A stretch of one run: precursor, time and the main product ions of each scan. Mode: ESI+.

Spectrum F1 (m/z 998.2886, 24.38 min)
355.0707 100
73.0469 73
281.0516 57
371.1016 49
267.0004 40
356.0715 34
429.0895 33
341.0180 29
207.0329 29
225.0431 24
299.0622 22
265.0207 22
357.0677 19
285.0099 17
430.0893 15
372.1024 15
297.0826 15
223.0627 14
359.0304 12
149.0447 12
373.1008 11
445.1195 11
250.9684 11
226.9511 9
431.0870 9
282.0518 8
283.0499 8
267.9994 8

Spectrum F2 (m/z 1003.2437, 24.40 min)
1003.2436 100
73.0467 2
355.0697 2
357.0690 1
266.9986 1
281.0521 1

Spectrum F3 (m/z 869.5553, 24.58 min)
869.5582 100
487.2500 52
591.2601 19
488.2527 17
473.2329 15
459.2174 14
531.2390 12
460.2251 12
445.2377 12
592.2646 12
474.2404 11
459.2545 11
444.2317 10
472.2273 8
533.2538 7
461.2324 7
593.2731 7
433.2397 6
532.2448 6
429.2078 5
475.2474 5
445.2027 5
489.2288 5
458.2465 5
446.2434 5
460.2584 4
505.2247 4
430.2144 4

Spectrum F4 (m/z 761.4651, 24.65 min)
761.4651 100
460.2248 21
445.2033 18
461.2326 15
433.2393 14
446.2091 13
431.1867 12
459.2179 11
447.2180 10
434.2436 8
505.2244 8
432.1924 7
473.2351 6
417.2085 6
445.2390 5
462.2372 5
432.2315 4
431.2201 4
533.2550 4
419.2232 4
403.1940 4
474.2411 4
404.1973 3
448.2212 3
433.1968 3

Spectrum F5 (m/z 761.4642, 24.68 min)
761.4644 100
445.2023 15
460.2247 15
461.2315 14
433.2391 12
446.2082 11
431.1874 10
447.2180 8
432.1917 8
459.2182 6
417.2079 5
434.2443 5
505.2216 5
533.2553 4
473.2338 4
432.2294 4
418.2151 4
403.1933 3
431.2229 3
445.2374 3
448.2195 3
419.2234 3
433.2002 3
462.2348 3
474.2388 2
701.4446 2
405.2051 2
506.2290 2

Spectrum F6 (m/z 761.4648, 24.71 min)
761.4639 100
445.2026 18
460.2245 18
446.2087 13
433.2371 13
461.2314 12
431.1873 10
447.2156 8
459.2183 8
505.2243 7
432.1929 6
417.2070 6
419.2234 5
473.2330 5
434.2417 5
403.1916 4
418.2150 4
446.2436 4
462.2370 4
431.2225 4
533.2550 4
432.2264 3
445.2400 3
433.1991 3
101.0709 3
448.2206 3

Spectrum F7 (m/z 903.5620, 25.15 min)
903.5635 100
460.2251 60
459.2174 31
461.2314 30
606.2839 28
445.2022 23
520.2459 18
505.2233 18
886.5588 14
431.1867 14
446.2083 13
519.2399 13
434.2455 10
433.2384 10
607.2866 10
575.2642 9
462.2354 8
417.2072 7
447.2148 7
885.5498 7
432.2301 7
887.5635 6
492.2522 6
533.2557 6
506.2264 6
431.2223 5
432.1921 5
521.2501 5

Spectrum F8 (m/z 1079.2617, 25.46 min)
1079.2611 100
1077.2615 77

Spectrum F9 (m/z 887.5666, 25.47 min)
887.5674 100
821.6603 31
460.2244 22
459.2177 20
461.2333 17
822.6642 14
445.2021 12
433.2381 12
447.2157 11
431.1870 11
446.2078 8
533.2553 8
473.2326 7
448.2228 6
462.2364 5
505.2228 5
431.2222 5

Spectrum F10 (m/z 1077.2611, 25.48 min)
1077.2616 100
73.0463 2
281.0504 2
357.0676 2
355.0713 2

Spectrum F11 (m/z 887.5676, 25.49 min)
887.5673 100
460.2242 23
459.2176 22
461.2317 18
821.6613 13
445.2021 12
433.2379 12
447.2170 9
533.2540 9
505.2236 9
446.2064 8
434.2432 7
431.1850 6
822.6629 5
462.2354 5
432.1919 5
473.2321 5
506.2260 4
433.1999 4
474.2395 4
445.2375 3
487.2482 3
448.2212 3
534.2559 3
419.2227 3
405.2058 3
519.2395 3
435.2502 3

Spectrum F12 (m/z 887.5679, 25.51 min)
887.5670 100
460.2242 21
461.2314 18
459.2173 16
447.2169 10
433.2381 9
445.2021 9
446.2080 9
505.2234 8
821.6623 8
431.1868 8
533.2543 7
473.2335 6
432.1904 5
462.2358 5
474.2379 4
434.2431 4
448.2213 3
534.2584 3
419.2225 3
487.2492 3
822.6641 3
506.2260 3
417.2084 3
435.2505 3
519.2359 3
445.2372 2
433.2007 2

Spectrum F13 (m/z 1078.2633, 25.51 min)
1078.2639 100
73.0467 3

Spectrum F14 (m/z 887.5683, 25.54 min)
887.5692 100
460.2255 24
459.2185 21
461.2331 19
445.2020 14
505.2248 11
433.2390 11
447.2173 11
533.2556 11
446.2094 8
431.1870 8
473.2347 7
821.6634 7
462.2375 5
432.1925 5
434.2447 5
448.2227 4
534.2582 4
487.2504 4
417.2082 4
419.2234 3
474.2404 3
506.2253 3
445.2391 3
446.2445 3
432.2318 3
488.2527 3
822.6670 3

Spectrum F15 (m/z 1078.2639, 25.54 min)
1078.2634 100
73.0471 2

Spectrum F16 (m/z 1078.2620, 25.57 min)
1078.2655 100
1077.2640 97

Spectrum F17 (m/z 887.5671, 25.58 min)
887.5703 100
460.2249 19
459.2183 17
461.2326 17
433.2393 14
445.2030 13
446.2101 10
533.2566 8
505.2246 8
821.6647 8
431.1875 7
447.2180 7
462.2374 6
473.2338 6
434.2459 5
432.1928 5
474.2412 4
419.2223 4
822.6681 4
432.2303 3
448.2223 3
417.2089 3
534.2582 3
870.5656 3
431.2235 3
506.2286 3
519.2388 3
435.2533 3

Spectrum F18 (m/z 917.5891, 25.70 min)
917.5784 100
503.2436 98
465.2281 83
885.5524 74
491.2079 50
639.2800 48
886.5555 39
466.2317 34
504.2468 33
479.2439 32
420.2299 27
447.2167 21
488.2205 20
640.2846 19
492.2123 18
607.2550 18
421.2369 17
579.2604 17
537.2489 16
521.2559 15
887.5588 15
406.2134 13
565.2440 13
480.2477 12
487.2123 11
493.2605 11
405.2065 11
477.2274 10

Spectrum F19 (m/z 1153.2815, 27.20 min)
1153.2783 100
1151.2788 71

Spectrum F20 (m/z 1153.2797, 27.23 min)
1153.2815 100
1151.2817 64

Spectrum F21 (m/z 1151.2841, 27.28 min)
1151.2804 100
226.9516 4

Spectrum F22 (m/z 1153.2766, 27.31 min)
1153.2810 100
1151.2821 69

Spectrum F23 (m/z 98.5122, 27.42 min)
87.0040 100
72.9371 45
77.9988 43
88.0043 31
97.0095 26
81.9375 22
82.9965 19
96.0096 19
78.9989 12
57.9347 12
55.9342 10
68.9932 8
89.0019 8
86.0066 5
79.9969 4
83.9973 4
74.9374 4
90.9476 4
59.9305 3

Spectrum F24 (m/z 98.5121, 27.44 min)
87.0040 100
77.9987 44
72.9370 37
81.9374 21
82.9967 19
96.0094 19
88.0042 15
97.0097 10
55.9344 10
78.9988 8
68.9932 7
57.9346 6
86.0063 6
90.9478 4
89.0019 3
96.9998 3
83.9974 2
56.9421 2
59.9303 2
74.9372 2
77.0010 2

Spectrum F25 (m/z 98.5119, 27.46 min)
87.0039 100
77.9987 50
72.9371 29
82.9964 25
81.9373 17
96.0092 16
88.0042 10
68.9932 8
97.0096 6
78.9989 5
86.0064 4
55.9343 4
96.9991 3
57.9345 3
89.0024 2
77.0010 2
81.9989 2
83.9967 2

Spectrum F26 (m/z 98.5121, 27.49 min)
87.0039 100
77.9986 45
72.9370 25
82.9964 19
96.0093 16
81.9374 14
88.0043 7
68.9933 6
97.0097 5
78.9989 4
55.9344 4
96.9994 4
86.0061 4
89.0020 2

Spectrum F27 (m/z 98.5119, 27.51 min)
87.0040 100
77.9986 56
82.9964 29
72.9370 26
81.9374 15
96.0093 15
68.9933 10
88.0044 8
96.9997 6
86.0065 6
78.9990 5
55.9343 4
97.0090 3
77.0008 3

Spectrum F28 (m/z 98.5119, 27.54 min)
87.0039 100
77.9986 55
82.9963 29
72.9370 28
96.0093 16
81.9372 16
68.9934 9
88.0042 8
96.9994 6
55.9342 4
97.0096 4
78.9986 3
86.0060 3
77.0009 3
83.9965 2

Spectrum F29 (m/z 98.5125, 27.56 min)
87.0040 100
77.9986 58
82.9965 27
72.9369 27
81.9373 17
96.0092 15
68.9934 11
88.0041 5
86.0062 5
96.9993 4
55.9345 4
77.0010 4
97.0091 4
78.9990 3
90.9473 3

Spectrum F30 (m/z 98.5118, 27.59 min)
87.0039 100
77.9987 52
82.9965 29
72.9371 25
96.0092 16
81.9375 15
68.9932 8
88.0045 6
55.9343 5
78.9989 4
86.0061 3
96.9999 3
77.0011 3
97.0100 3

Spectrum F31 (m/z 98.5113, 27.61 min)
87.0041 100
77.9987 53
72.9371 28
82.9965 27
81.9373 16
96.0095 15
68.9935 9
88.0043 6
55.9344 5
86.0063 5
77.0011 4
96.9995 4
97.0097 4
78.9990 3
90.9480 3

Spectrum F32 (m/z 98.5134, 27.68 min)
87.0039 100
77.9986 45
72.9370 25
82.9963 21
96.0092 17
81.9373 15
68.9934 7
88.0042 6
55.9343 5
86.0063 4
96.9997 4
78.9989 3
97.0093 2

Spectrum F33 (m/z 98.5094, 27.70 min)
87.0040 100
77.9987 48
72.9371 43
81.9374 24
82.9966 24
96.0093 17
55.9344 11
68.9936 6
86.0063 5
88.0045 4
57.9350 4
96.9997 3
90.9477 3
95.9531 3
77.0009 3

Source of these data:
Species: Pseudo-nitzschia multistriata
Instrument: Bruker Daltonics maXis series
Medium: artificial sea water
Material: cell pellet endo-metabolites
Title: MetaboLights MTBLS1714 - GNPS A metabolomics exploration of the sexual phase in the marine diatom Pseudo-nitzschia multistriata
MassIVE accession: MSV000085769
